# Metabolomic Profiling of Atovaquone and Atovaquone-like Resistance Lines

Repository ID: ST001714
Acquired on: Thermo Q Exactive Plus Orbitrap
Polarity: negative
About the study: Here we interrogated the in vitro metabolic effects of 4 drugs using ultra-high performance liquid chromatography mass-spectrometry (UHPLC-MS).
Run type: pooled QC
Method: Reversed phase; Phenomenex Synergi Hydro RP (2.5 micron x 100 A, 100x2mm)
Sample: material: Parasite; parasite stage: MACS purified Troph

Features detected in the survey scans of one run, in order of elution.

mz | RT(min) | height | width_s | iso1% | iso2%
402.212 | 19.06 | 3.4e5 | 6 | 17 | -
311.975 | 19.06 | 2.4e5 | 6 | - | -
318.192 | 19.06 | 1.6e5 | 8 | - | -
258.207 | 19.06 | 1.1e5 | 7 | - | -
596.428 | 19.07 | 1.2e5 | 10 | 37 | -
309.219 | 19.08 | 3.6e5 | 9 | 21 | -
401.215 | 19.08 | 1.8e5 | 6 | - | -
510.391 | 19.08 | 1.1e5 | 7 | 35 | -
378.190 | 19.08 | 1.0e5 | 6 | - | -
322.203 | 19.08 | 9.6e4 | 47 | - | -
319.216 | 19.09 | 6.2e5 | 6 | 17 | 36
283.239 | 19.09 | 4.5e5 | 6 | 18 | -
645.460 | 19.09 | 3.3e5 | 5 | 44 | -
396.323 | 19.09 | 3.0e5 | 6 | 25 | -
371.292 | 19.09 | 3.0e5 | 6 | 21 | -
278.176 | 19.09 | 2.3e5 | 17 | 17 | -
349.226 | 19.09 | 1.5e5 | 6 | - | -
596.538 | 19.09 | 1.5e5 | 5 | 41 | -
313.250 | 19.09 | 1.4e5 | 6 | - | -
413.339 | 19.09 | 1.2e5 | 8 | 26 | -
590.370 | 19.09 | 9.4e4 | 4 | - | -
384.243 | 19.10 | 6.0e5 | 5 | 20 | 32
374.309 | 19.10 | 5.3e5 | 7 | 19 | -
423.323 | 19.10 | 2.7e5 | 12 | 26 | -
418.316 | 19.10 | 1.8e5 | 7 | 23 | -
642.449 | 19.10 | 1.4e5 | 5 | 46 | -
373.312 | 19.10 | 1.2e5 | 6 | - | -
661.564 | 19.10 | 9.1e4 | 5 | - | -
575.418 | 19.11 | 4.6e5 | 6 | 30 | 11
702.518 | 19.11 | 4.5e5 | 4 | 41 | 10
697.539 | 19.11 | 4.3e5 | 5 | 46 | 10
411.262 | 19.11 | 1.6e5 | 6 | - | -
394.294 | 19.11 | 1.6e5 | 8 | - | -
480.217 | 19.11 | 1.3e5 | 7 | - | -
508.376 | 19.11 | 1.0e5 | 9 | - | -
659.476 | 19.11 | 9.6e4 | 5 | - | -
362.217 | 19.11 | 9.1e4 | 9 | - | -
428.313 | 19.12 | 6.3e5 | 6 | 23 | -
373.271 | 19.12 | 3.9e5 | 11 | 22 | -
412.271 | 19.12 | 2.3e5 | 8 | 23 | 17
935.226 | 19.12 | 1.9e5 | 48 | 54 | -
459.270 | 19.12 | 1.5e5 | 5 | - | -
372.220 | 19.12 | 9.3e4 | 6 | - | -
268.228 | 19.12 | 9.1e4 | 6 | - | -
313.214 | 19.13 | 2.4e5 | 10 | - | -
448.326 | 19.13 | 1.9e5 | 6 | 19 | -
579.402 | 19.13 | 1.5e5 | 12 | 28 | -
636.460 | 19.13 | 1.1e5 | 6 | 35 | -
447.330 | 19.13 | 1.0e5 | 6 | - | -
595.506 | 19.13 | 8.8e4 | 9 | - | -
305.164 | 19.14 | 1.2e5 | 7 | - | -
318.184 | 19.16 | 4.1e5 | 10 | 17 | 34
269.187 | 19.16 | 3.7e5 | 6 | 17 | -
726.496 | 19.16 | 1.8e5 | 5 | 48 | -
496.339 | 19.16 | 1.3e5 | 6 | 25 | -
329.209 | 19.16 | 1.0e5 | 7 | - | -
724.407 | 19.16 | 8.7e4 | 6 | 42 | -
459.203 | 19.17 | 3.9e5 | 6 | 28 | -
509.360 | 19.17 | 2.9e5 | 8 | 29 | -
303.229 | 19.17 | 1.9e5 | 6 | - | -
368.292 | 19.17 | 1.8e5 | 7 | 23 | -
656.381 | 19.17 | 1.5e5 | 5 | 47 | -
555.297 | 19.17 | 9.8e4 | 6 | 42 | -
501.250 | 19.18 | 3.9e5 | 6 | 29 | -
449.174 | 19.18 | 3.4e5 | 6 | 29 | 31
640.350 | 19.18 | 2.7e5 | 6 | 42 | -
325.214 | 19.18 | 1.8e5 | 7 | - | -
690.366 | 19.18 | 1.5e5 | 5 | 46 | -
256.228 | 19.18 | 1.0e5 | 6 | - | -
362.255 | 19.18 | 9.7e4 | 7 | - | -
302.234 | 19.18 | 8.9e4 | 8 | - | -
302.189 | 19.19 | 3.3e5 | 6 | - | -
493.365 | 19.19 | 2.1e5 | 6 | 34 | -
354.265 | 19.19 | 1.4e5 | 6 | 21 | -
457.187 | 19.19 | 1.2e5 | 6 | 29 | -
304.187 | 19.20 | 1.1e5 | 6 | - | -
580.433 | 19.20 | 9.7e4 | 6 | - | -
494.970 | 19.21 | 3.2e5 | 5 | 11 | -
389.258 | 19.21 | 2.5e5 | 6 | 19 | 29
368.970 | 19.21 | 1.4e5 | 5 | - | -
940.157 | 19.21 | 1.3e5 | 5 | 37 | -
738.947 | 19.21 | 1.0e5 | 6 | - | -
360.240 | 19.22 | 4.2e5 | 10 | 20 | 10
325.250 | 19.22 | 3.7e5 | 5 | 19 | -
301.205 | 19.22 | 1.5e5 | 5 | - | -
379.260 | 19.22 | 1.3e5 | 10 | - | -
307.203 | 19.22 | 1.1e5 | 6 | - | -
480.344 | 19.23 | 1.8e5 | 10 | - | -
336.195 | 19.23 | 1.7e5 | 5 | 20 | 32
380.244 | 19.25 | 4.1e5 | 8 | 24 | -
432.331 | 19.26 | 3.5e5 | 9 | - | -
740.511 | 19.26 | 3.5e5 | 4 | 48 | 14
609.522 | 19.26 | 2.0e5 | 7 | 39 | -
781.465 | 19.26 | 1.9e5 | 4 | 45 | -
592.543 | 19.26 | 1.1e5 | 4 | - | -
484.224 | 19.26 | 9.8e4 | 8 | - | -
668.486 | 19.27 | 3.8e5 | 5 | 40 | -
716.534 | 19.27 | 2.6e5 | 6 | 39 | -
593.527 | 19.27 | 1.7e5 | 6 | 36 | -
431.335 | 19.27 | 1.7e5 | 9 | - | -
721.549 | 19.27 | 1.4e5 | 6 | 37 | -
322.186 | 19.27 | 1.3e5 | 8 | - | -
719.534 | 19.27 | 9.7e4 | 7 | - | -
648.460 | 19.27 | 9.4e4 | 6 | 40 | -
306.208 | 19.27 | 8.6e4 | 19 | - | -
650.476 | 19.28 | 4.5e5 | 5 | 40 | -
320.224 | 19.28 | 2.3e5 | 7 | - | -
634.481 | 19.28 | 1.9e5 | 6 | 39 | -
675.603 | 19.28 | 1.6e5 | 5 | 54 | -
543.474 | 19.28 | 1.5e5 | 5 | 37 | -
666.470 | 19.28 | 1.4e5 | 6 | 38 | -
723.565 | 19.28 | 1.4e5 | 6 | 48 | -
694.575 | 19.28 | 1.3e5 | 5 | 36 | -
362.284 | 19.28 | 1.3e5 | 7 | - | -
576.402 | 19.28 | 9.7e4 | 7 | 47 | -
553.459 | 19.28 | 9.1e4 | 7 | - | -
653.621 | 19.29 | 6.4e5 | 5 | 45 | 10
387.328 | 19.29 | 6.1e5 | 7 | - | -
757.510 | 19.29 | 2.4e5 | 4 | 42 | -
467.186 | 19.29 | 2.4e5 | 7 | 25 | -
386.328 | 19.29 | 1.8e5 | 6 | - | -
730.502 | 19.29 | 1.4e5 | 5 | 40 | -
298.164 | 19.29 | 1.1e5 | 6 | - | -
611.538 | 19.29 | 9.9e4 | 6 | - | -
485.432 | 19.29 | 8.8e4 | 7 | - | -
652.492 | 19.30 | 2.4e5 | 6 | 38 | -
716.557 | 19.30 | 1.7e5 | 5 | 37 | -
555.475 | 19.30 | 9.7e4 | 7 | - | -
471.292 | 19.30 | 9.1e4 | 6 | - | -
389.328 | 19.30 | 6.2e5 | 6 | - | -
408.310 | 19.30 | 5.4e5 | 7 | 22 | -
667.502 | 19.30 | 3.4e5 | 7 | 38 | -
449.264 | 19.30 | 3.3e5 | 6 | 25 | -
357.276 | 19.30 | 3.1e5 | 7 | 20 | -
415.318 | 19.30 | 2.7e5 | 17 | 24 | -
453.370 | 19.30 | 2.4e5 | 7 | 34 | -
260.187 | 19.30 | 2.3e5 | 6 | 17 | -
422.295 | 19.30 | 1.8e5 | 7 | - | -
362.235 | 19.30 | 1.7e5 | 6 | 24 | -
309.171 | 19.30 | 1.5e5 | 6 | - | -
663.470 | 19.30 | 1.5e5 | 7 | 38 | -
430.256 | 19.30 | 1.4e5 | 6 | - | -
663.507 | 19.30 | 1.4e5 | 5 | 33 | -
665.523 | 19.30 | 1.1e5 | 5 | 39 | -
594.413 | 19.30 | 9.5e4 | 10 | 32 | -
390.320 | 19.30 | 9.2e4 | 7 | - | -
418.354 | 19.30 | 8.7e4 | 6 | - | -
662.585 | 19.31 | 1.8e5 | 5 | 51 | -
753.257 | 19.31 | 1.3e5 | 6 | 49 | -
403.237 | 19.31 | 1.2e5 | 6 | - | -
331.216 | 19.31 | 1.2e5 | 7 | - | -
672.460 | 19.31 | 9.0e4 | 5 | 38 | -
435.287 | 19.33 | 3.5e5 | 7 | 28 | -
703.539 | 19.33 | 3.1e5 | 5 | 43 | -
263.213 | 19.33 | 1.9e5 | 6 | - | -
304.192 | 19.33 | 1.8e5 | 6 | - | -
457.402 | 19.33 | 1.4e5 | 24 | - | -
717.518 | 19.33 | 1.1e5 | 5 | 48 | -
372.250 | 19.33 | 1.1e5 | 16 | - | -
301.250 | 19.33 | 9.8e4 | 8 | - | -
335.271 | 19.34 | 5.3e5 | 6 | 23 | -
324.218 | 19.34 | 4.1e5 | 9 | 21 | 8
526.386 | 19.34 | 1.3e5 | 8 | - | -
636.533 | 19.35 | 3.6e5 | 5 | 41 | -
536.371 | 19.37 | 6.2e5 | 6 | 29 | -
355.224 | 19.37 | 2.7e5 | 9 | 18 | -
280.179 | 19.37 | 1.9e5 | 6 | 15 | -
397.271 | 19.37 | 1.7e5 | 33 | - | -
469.329 | 19.37 | 1.7e5 | 6 | 34 | -
537.402 | 19.37 | 1.5e5 | 4 | 34 | -
951.257 | 19.37 | 1.4e5 | 9 | 56 | -
609.460 | 19.37 | 1.3e5 | 6 | 42 | -
529.138 | 19.37 | 1.0e5 | 6 | - | -
341.161 | 19.37 | 9.1e4 | 5 | - | -
355.297 | 19.37 | 8.6e4 | 21 | - | -
286.203 | 19.38 | 2.1e5 | 7 | 17 | -
372.214 | 19.38 | 1.8e5 | 6 | - | -
566.418 | 19.38 | 1.7e5 | 5 | 42 | -
319.216 | 19.38 | 1.2e5 | 8 | - | -
333.201 | 19.38 | 1.1e5 | 6 | - | -
349.250 | 19.39 | 6.0e5 | 8 | 21 | -
394.260 | 19.39 | 5.0e5 | 6 | 23 | -
385.179 | 19.39 | 1.2e5 | 6 | - | -
604.470 | 19.39 | 1.1e5 | 5 | 33 | -
413.266 | 19.39 | 1.1e5 | 13 | - | -
362.217 | 19.39 | 8.9e4 | 7 | - | -
334.239 | 19.40 | 5.8e5 | 6 | 22 | -
350.195 | 19.40 | 3.2e5 | 5 | 17 | -
385.308 | 19.40 | 2.4e5 | 6 | 23 | -
385.227 | 19.40 | 1.6e5 | 7 | 22 | -
409.271 | 19.40 | 1.3e5 | 13 | 26 | -
495.344 | 19.40 | 1.3e5 | 6 | - | -
618.449 | 19.40 | 8.8e4 | 5 | - | -
537.391 | 19.41 | 2.3e5 | 5 | 32 | -
568.434 | 19.41 | 1.3e5 | 6 | 40 | -
569.418 | 19.41 | 9.4e4 | 6 | - | -
539.407 | 19.41 | 9.4e4 | 6 | - | -
374.217 | 19.42 | 5.8e5 | 6 | 15 | -
371.255 | 19.42 | 3.6e5 | 9 | 19 | -
373.220 | 19.42 | 2.7e5 | 6 | - | -
